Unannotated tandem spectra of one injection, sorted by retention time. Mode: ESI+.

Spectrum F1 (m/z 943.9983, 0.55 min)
# ProductMz	Abund
943.9915	100
442.4845	13
542.8453	9
917.9954	7
726.7635	7
666.6425	6
552.6729	6
727.9643	6
250.8924	6
297.0528	6
451.5018	6
180.9157	5
316.9074	5
337.0948	5
696.0934	5
821.9190	5
568.7010	5
662.8942	5
873.7086	5
742.7103	4
923.2176	4
406.8098	4
602.1893	4
745.3235	4
794.6863	4

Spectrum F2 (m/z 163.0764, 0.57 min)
# ProductMz	Abund
163.0725	100
105.0313	34
95.0481	11
145.0495	9

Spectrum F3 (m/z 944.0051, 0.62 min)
# ProductMz	Abund
526.7164	100
522.8364	87
550.6848	80
466.8615	77
690.7441	72
836.4568	72
483.1274	64
831.7590	62
365.1375	59
718.7037	59
784.1198	59
372.4384	56
507.5296	56
605.9108	56
578.7119	54
628.8323	51
668.3726	51
754.6836	51
774.5385	51
780.2217	51
471.9594	49
605.9628	44
747.9260	44
627.9058	41
642.6300	41
785.1425	41

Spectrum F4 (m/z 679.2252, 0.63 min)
# ProductMz	Abund
365.1348	100
337.1023	71
338.1049	17
366.1404	11
243.1025	8
651.5453	6
574.5517	5
179.0688	5
367.1399	4
365.0481	4
285.0583	4

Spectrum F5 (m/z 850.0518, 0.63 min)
# ProductMz	Abund
808.0015	100
808.9958	20
850.0421	17
246.9237	6
675.9982	6
451.9512	6
655.9855	5
693.9924	4
563.9692	4
564.9730	4

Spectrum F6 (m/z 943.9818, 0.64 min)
# ProductMz	Abund
943.9861	100
584.9574	19
798.9254	13
572.2466	13
82.9507	11
526.8148	11
809.8240	10
467.9350	10
787.2997	10
466.9507	9
132.9854	8
900.4663	8
371.9150	8
478.7437	8
685.0674	8
407.9039	8
482.8718	8
940.9960	8
460.9212	7
784.9390	7
315.9797	7
358.9296	7
338.1132	6
596.9206	6
736.3914	6
624.8315	6
773.8715	6
924.2117	6

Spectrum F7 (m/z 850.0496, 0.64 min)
# ProductMz	Abund
807.9965	100
850.0450	48
808.9931	12
245.9348	7
543.9568	6
551.9304	5
675.9781	4
564.0016	4
561.9709	4

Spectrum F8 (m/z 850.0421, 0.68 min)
# ProductMz	Abund
807.9971	100
809.0062	11
675.9791	11
563.9682	8
676.9922	5
525.7006	5
315.9468	5
451.9632	5
809.3707	5
333.0013	4
571.4608	4
575.4766	4

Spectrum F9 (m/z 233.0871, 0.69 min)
# ProductMz	Abund
209.0665	100
179.0070	87
105.0291	73
215.0373	54
205.0784	49
155.0668	41
145.0154	36
216.0214	34
80.0491	33
85.0997	30
204.0233	29
209.2186	27
208.9775	26

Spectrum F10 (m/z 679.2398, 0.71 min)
# ProductMz	Abund
365.1357	100
337.1036	36
366.1388	18
338.1051	12
365.0785	6
367.1442	5
503.2384	4
478.9768	4

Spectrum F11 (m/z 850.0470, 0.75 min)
# ProductMz	Abund
808.0023	100
850.0431	39
809.0074	23
675.9826	13
247.9235	8
359.9415	7
655.9840	6
563.9646	5
215.0799	5
299.9288	5
520.3272	5
428.8678	5
226.9975	4
450.0118	4
451.9423	4
557.0871	4

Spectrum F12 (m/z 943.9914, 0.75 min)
# ProductMz	Abund
943.9963	100
546.8152	11
564.5246	10
754.9150	10
721.6921	9
819.8723	9
491.0299	9
921.8589	8
366.1375	8
443.4885	8
504.8557	7
305.1350	7
541.0848	7
776.9103	7
379.8786	7
668.9962	7
593.7930	7
337.1082	6
365.1222	6
215.0234	6
580.7847	6
737.9969	6
756.8812	6
941.4659	6
428.8883	5
535.8622	5
798.8987	5
339.1139	5

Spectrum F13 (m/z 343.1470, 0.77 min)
# ProductMz	Abund
163.0743	100
105.0332	25
164.0778	12

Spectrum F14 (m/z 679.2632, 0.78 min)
# ProductMz	Abund
365.1347	100
337.1034	67
366.1377	24
338.1082	6
597.9365	6
606.3224	6

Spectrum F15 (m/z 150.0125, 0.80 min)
# ProductMz	Abund
105.0340	100
150.0145	94
127.0543	24
128.0197	18
89.0609	18
95.0467	17
146.0282	16
106.0346	14
117.0105	12

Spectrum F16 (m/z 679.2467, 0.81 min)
# ProductMz	Abund
365.1328	100
366.1401	72
337.1014	71
597.9555	11
338.1121	10
367.1428	6
181.9199	5
339.3371	5
287.0636	5
186.7912	5
427.5054	4
198.9379	4
591.1036	4

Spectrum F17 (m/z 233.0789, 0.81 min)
# ProductMz	Abund
233.0787	100
215.0190	19
105.0328	17
209.0482	17
218.0688	16
117.0509	8
163.0320	8
174.0644	8
185.8888	8
197.0018	7
179.0035	7
231.0175	7
204.0166	6
173.9899	5
223.2180	4

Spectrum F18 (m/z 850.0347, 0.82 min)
# ProductMz	Abund
808.0033	100
808.9996	20
675.9840	16
236.9616	6
245.9303	6
454.9492	6
212.9146	5
810.0085	5
583.9722	5
693.9808	4

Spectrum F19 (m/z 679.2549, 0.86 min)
# ProductMz	Abund
365.1346	100
337.1020	44
366.1386	18
338.1102	15
556.0295	5

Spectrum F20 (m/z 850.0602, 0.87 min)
# ProductMz	Abund
807.9987	100
808.9925	17
675.9846	12
452.9371	6
563.9754	6
808.9173	6
451.9528	5
543.9667	5
360.0153	5
694.0062	5
655.9783	5
299.9242	4
809.9906	4
695.9904	4
806.7414	4

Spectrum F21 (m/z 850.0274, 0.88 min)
# ProductMz	Abund
807.9969	100
809.0031	26
675.9716	16
563.9653	6
236.9625	5
635.9466	5

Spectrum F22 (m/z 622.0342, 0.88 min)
# ProductMz	Abund
622.0306	100
337.1122	16
338.1073	14
149.0601	14
486.0137	13
217.0894	11
247.9289	10
508.6881	9
540.0130	9
272.1261	9
212.9110	8
455.9710	8
308.2247	8
573.7348	8
244.9239	7
186.9640	7
296.9830	7
475.9915	7
480.9539	7
545.9597	7
620.2279	7
243.9441	7
287.9465	6
298.0980	6
250.9103	6
432.8069	6
540.0523	6
574.6223	6

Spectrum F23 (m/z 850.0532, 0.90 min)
# ProductMz	Abund
807.9996	100
850.0542	29
808.9970	26
675.9818	10
319.9340	7
245.9348	6
693.9926	5
563.9635	5

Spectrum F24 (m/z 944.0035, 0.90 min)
# ProductMz	Abund
943.9929	100
568.8607	11
666.2905	10
787.6873	9
395.8992	9
210.0811	8
337.1029	7
498.9676	7
842.9207	7
467.6959	7
854.4080	7
525.0223	6
755.9874	6
845.5577	6
916.4550	6
789.9011	6
414.8343	5
550.9972	5
578.5108	5
661.8225	5
678.0020	5
758.8013	5

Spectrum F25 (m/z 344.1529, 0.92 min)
# ProductMz	Abund
163.0754	100
105.0352	19
164.0787	11
301.0793	4

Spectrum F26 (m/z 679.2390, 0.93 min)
# ProductMz	Abund
365.1339	100
337.1049	58
366.1418	20
338.1163	9
105.0301	6
636.9619	5
177.0015	5

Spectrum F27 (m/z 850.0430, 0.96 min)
# ProductMz	Abund
808.0016	100
850.0456	38
809.0049	19
563.9639	4
808.9509	4
807.8601	4

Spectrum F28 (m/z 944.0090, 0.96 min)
# ProductMz	Abund
943.9963	100
689.2910	13
400.4921	11
472.7487	8
535.7754	8
400.8470	7
582.7206	7
872.8883	7
616.3514	7
621.1426	7
438.8403	7
791.0563	7
232.9209	7
604.8696	7
812.7398	7
728.8165	6
813.7084	6
901.9736	6
720.4913	6
779.8220	6
544.7203	5
766.8693	5
941.4825	5
485.7358	5
574.7654	5
596.7497	5
826.0649	5
262.1017	5

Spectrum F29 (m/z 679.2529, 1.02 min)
# ProductMz	Abund
365.1364	100
337.1011	74
366.1373	21
338.1074	18
365.0845	11
339.1139	7
534.7720	5
601.7576	5
619.4573	4
622.6852	4
234.9679	4
514.4082	4

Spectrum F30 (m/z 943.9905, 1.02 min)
# ProductMz	Abund
943.9974	100
840.4106	14
337.1060	11
898.9307	11
507.5020	10
609.6959	10
597.7222	10
427.8239	9
642.1185	9
686.9582	9
885.6459	8
294.2833	8
414.9819	8
921.9866	8
499.7694	7
670.8835	7
648.9188	7
785.2360	7
933.9901	7
704.6550	7
854.7809	7
391.8470	6
609.7855	6
764.5623	6
371.3549	6
512.8494	6
707.8226	6
843.3639	6

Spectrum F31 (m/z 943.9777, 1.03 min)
# ProductMz	Abund
337.1050	100
749.8880	76
828.7598	76
631.9810	65
379.0219	63
391.1022	63
380.2423	59
308.8983	55
388.8690	55
837.2215	55
587.4673	53
741.6335	53
940.9688	53
354.0477	51
864.3713	51
759.3098	49
365.1279	45
778.7429	43
941.0116	43
853.0200	41
680.8714	39
766.7332	39
852.4318	39
319.1602	37
610.6979	37
635.2838	37
782.7511	37
905.0222	37

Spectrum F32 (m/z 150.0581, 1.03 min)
# ProductMz	Abund
105.0322	100
128.0172	16
132.0029	15
133.0097	13
106.0373	12
126.9963	12
122.0214	12
96.0331	11

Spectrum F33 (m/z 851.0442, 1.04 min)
# ProductMz	Abund
807.9965	100
809.0010	22
675.9780	10
851.0431	7
543.9645	6
563.9712	5
431.9481	5
411.8600	4
245.9366	4
319.9304	4

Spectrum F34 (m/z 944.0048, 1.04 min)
# ProductMz	Abund
795.7898	100
940.9823	92
505.4903	89
437.9275	76
365.1355	68
415.0745	68
494.5792	68
522.0090	65
578.9454	65
880.8344	65
663.9559	62
751.6755	62
498.9628	59
789.8566	59
394.0560	57
600.8076	54
826.8130	54
844.6185	54
866.8735	54
499.1594	51
465.5396	49
302.9331	46
790.8694	46
892.7076	46
481.0330	43
562.7801	43
706.1224	43
922.0208	43

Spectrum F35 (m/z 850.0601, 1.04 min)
# ProductMz	Abund
807.9974	100
850.0483	32
809.0101	26
675.9796	16
543.9628	9
212.9159	8
809.9995	8
563.9677	7
411.9413	6
452.0350	6
265.9375	6
655.9821	5
299.9293	5
328.9845	5
676.9787	5
808.2435	5
695.4333	4
227.9234	4

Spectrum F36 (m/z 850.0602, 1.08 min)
# ProductMz	Abund
808.0001	100
809.0139	25
675.9759	11
299.9283	8
563.9701	7
245.9342	7
337.1078	6
695.9930	6
807.8756	5
523.9583	4
807.8475	4

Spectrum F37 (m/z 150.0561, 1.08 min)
# ProductMz	Abund
105.0330	100
113.0337	13
132.0056	13
122.0218	12
128.0201	11
148.0459	11
104.9871	9
123.9695	8
121.0430	8
126.0026	8

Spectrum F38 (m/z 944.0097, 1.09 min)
# ProductMz	Abund
943.9996	100
456.0893	7
317.1258	7
337.1069	6
840.2000	6
396.4795	6
425.0761	5
542.7411	5
140.0685	5
464.8763	5
629.3066	5
941.5089	5
760.3251	5
650.6021	5
850.0806	5
338.1987	4
402.8669	4
771.7151	4
940.8881	4
844.0667	4
165.9629	4
661.9223	4
233.0805	4
361.9243	4
441.0882	4
620.9214	4
423.1492	4
337.0683	3

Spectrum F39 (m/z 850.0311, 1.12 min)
# ProductMz	Abund
807.9966	100
809.0090	19
675.9769	14
695.9817	8
563.9760	6
693.9943	5
451.9466	5
754.5556	4

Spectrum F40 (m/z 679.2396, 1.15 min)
# ProductMz	Abund
365.1357	100
337.1040	51
366.1383	27
338.1051	16
367.1364	7
478.0589	4
327.1674	4

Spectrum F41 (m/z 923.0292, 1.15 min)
# ProductMz	Abund
789.9897	100
677.9771	61
565.9600	33
247.9327	29
321.9296	26
433.9426	16
453.9478	16
245.9348	13
229.9215	11
341.9312	11
319.9331	11
790.9921	11
545.9603	10
678.9788	10
657.9700	10
454.9280	9
250.9128	7
248.9156	7
451.9525	7
431.9489	7
563.9609	7
299.9303	6
807.9997	6
543.9586	6
675.9845	6
339.9372	5
523.9524	5
185.9470	5

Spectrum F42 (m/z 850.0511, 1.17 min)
# ProductMz	Abund
807.9991	100
850.0487	28
809.0060	14
675.9869	10
431.9496	6
175.9893	6
319.9232	4
299.9250	4
490.3913	4

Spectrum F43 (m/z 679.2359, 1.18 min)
# ProductMz	Abund
365.1381	100
337.1040	58
366.1454	25
338.1046	15
367.1394	11
365.0980	6
380.0177	4
597.9456	4
638.0537	4
243.9424	4

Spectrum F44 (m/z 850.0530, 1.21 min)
# ProductMz	Abund
808.0037	100
850.0462	17
808.9910	15
245.9375	8
807.8745	7
391.9300	6
236.9585	6
523.9628	6
675.9659	5
319.9096	5
451.9536	5
247.9355	5
431.9525	4
808.3846	4
318.1449	4
563.9622	4
594.7022	4

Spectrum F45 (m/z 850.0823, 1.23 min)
# ProductMz	Abund
808.0000	100
809.0090	26
675.9810	14
319.9336	10
655.9632	8
245.9364	8
432.9299	7
655.8795	6
236.9623	6
808.9550	5
809.9995	5
339.9359	5
807.9409	5
404.4325	4
532.0117	4
158.0316	4
656.9922	4
706.2161	4

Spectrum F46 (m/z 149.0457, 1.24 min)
# ProductMz	Abund
105.0330	100
106.0348	12
136.1483	11
122.0222	9
118.0665	8
137.0128	8
88.9502	7
132.0042	6
104.0053	5

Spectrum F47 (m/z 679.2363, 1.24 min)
# ProductMz	Abund
365.1366	100
337.1064	62
366.1429	31
338.1114	27
394.7964	5
392.0244	5
391.1099	5
366.1041	4
367.1459	4

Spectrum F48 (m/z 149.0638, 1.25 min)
# ProductMz	Abund
105.0338	100
106.0428	11
124.9878	6
132.0011	6

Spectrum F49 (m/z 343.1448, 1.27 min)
# ProductMz	Abund
163.0750	100
105.0330	19
164.0778	11
331.2101	6
301.1371	5
149.0537	4

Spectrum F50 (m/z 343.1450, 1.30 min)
# ProductMz	Abund
163.0746	100
105.0328	20
164.0780	16

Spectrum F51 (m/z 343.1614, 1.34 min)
# ProductMz	Abund
163.0745	100
105.0319	15
164.0784	8
106.0356	5
149.0537	4

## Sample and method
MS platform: maXis
Run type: blank
Data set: Danone fermentation study
